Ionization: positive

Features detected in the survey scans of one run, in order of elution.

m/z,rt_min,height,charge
597.588,17.46,6.3e1,-
834.203,17.46,5.5e1,-
497.364,17.46,4.6e1,-
512.389,17.47,1.2e2,-
689.495,17.47,1.2e2,-
424.357,17.47,1.2e2,-
643.530,17.47,1.1e2,-
692.648,17.47,9.0e1,-
742.563,17.47,8.8e1,-
675.621,17.47,6.9e1,-
717.526,17.47,6.1e1,-
584.586,17.47,5.3e1,-
741.576,17.47,4.6e1,-
611.159,17.47,4.1e1,-
475.375,17.48,1.1e2,-
422.351,17.48,8.2e1,-
409.333,17.48,7.6e1,-
743.579,17.48,7.3e1,-
541.529,17.48,6.2e1,-
686.161,17.48,5.4e1,-
383.318,17.48,5.4e1,-
398.351,17.48,5.2e1,-
899.706,17.48,4.7e1,-
432.332,17.48,4.4e1,-
358.245,17.48,3.9e1,-
678.636,17.49,1.3e2,-
441.349,17.49,1.3e2,-
701.562,17.49,1.1e2,-
581.544,17.49,1.1e2,-
647.596,17.49,9.4e1,-
832.196,17.49,8.7e1,-
616.433,17.49,7.9e1,-
663.441,17.49,7.2e1,-
484.466,17.49,6.4e1,-
738.572,17.49,6.0e1,-
556.551,17.49,5.6e1,-
599.488,17.50,1.3e2,-
654.536,17.50,1.3e2,-
511.473,17.50,9.7e1,-
541.413,17.50,7.0e1,-
354.272,17.50,4.9e1,-
349.277,17.50,3.5e1,-
654.547,17.50,1.3e2,-
585.457,17.50,1.2e2,-
465.392,17.50,1.2e2,-
544.455,17.50,1.1e2,-
613.503,17.50,1.0e2,-
486.379,17.50,8.7e1,-
391.277,17.50,8.1e1,-
436.369,17.50,7.7e1,-
407.319,17.51,1.1e2,-
439.368,17.51,8.6e1,-
555.426,17.51,7.7e1,-
610.160,17.51,5.9e1,-
513.503,17.51,4.3e1,-
826.635,17.51,3.5e1,-
561.481,17.52,1.3e2,-
473.350,17.52,1.2e2,-
637.597,17.52,1.1e2,-
516.421,17.52,1.0e2,-
397.326,17.52,9.5e1,-
514.410,17.52,8.5e1,-
511.466,17.52,8.3e1,-
697.565,17.52,7.3e1,-
800.602,17.52,5.3e1,-
555.546,17.52,5.1e1,-
577.360,17.52,4.8e1,-
392.287,17.52,4.5e1,-
631.553,17.53,1.0e2,-
448.371,17.53,8.7e1,-
425.350,17.53,8.5e1,-
411.340,17.53,7.3e1,-
541.519,17.53,6.7e1,-
420.335,17.53,6.7e1,-
704.497,17.53,4.9e1,-
547.353,17.53,4.0e1,-
653.646,17.53,3.6e1,-
517.406,17.54,1.3e2,-
565.519,17.54,1.3e2,-
702.505,17.54,1.1e2,-
453.384,17.54,8.9e1,-
663.616,17.54,8.6e1,-
434.359,17.54,7.9e1,-
651.619,17.54,7.3e1,-
689.635,17.54,6.3e1,-
743.565,17.54,5.0e1,-
759.584,17.54,5.0e1,-
442.410,17.54,4.2e1,-
760.169,17.54,3.9e1,-
575.489,17.55,1.3e2,-
493.429,17.55,1.1e2,-
712.599,17.55,1.0e2,-
447.350,17.55,8.8e1,-
395.322,17.55,7.7e1,-
500.394,17.55,7.0e1,-
569.555,17.55,6.1e1,-
427.376,17.55,5.4e1,-
354.280,17.55,5.3e1,-
681.551,17.55,5.1e1,-
732.691,17.55,4.0e1,-
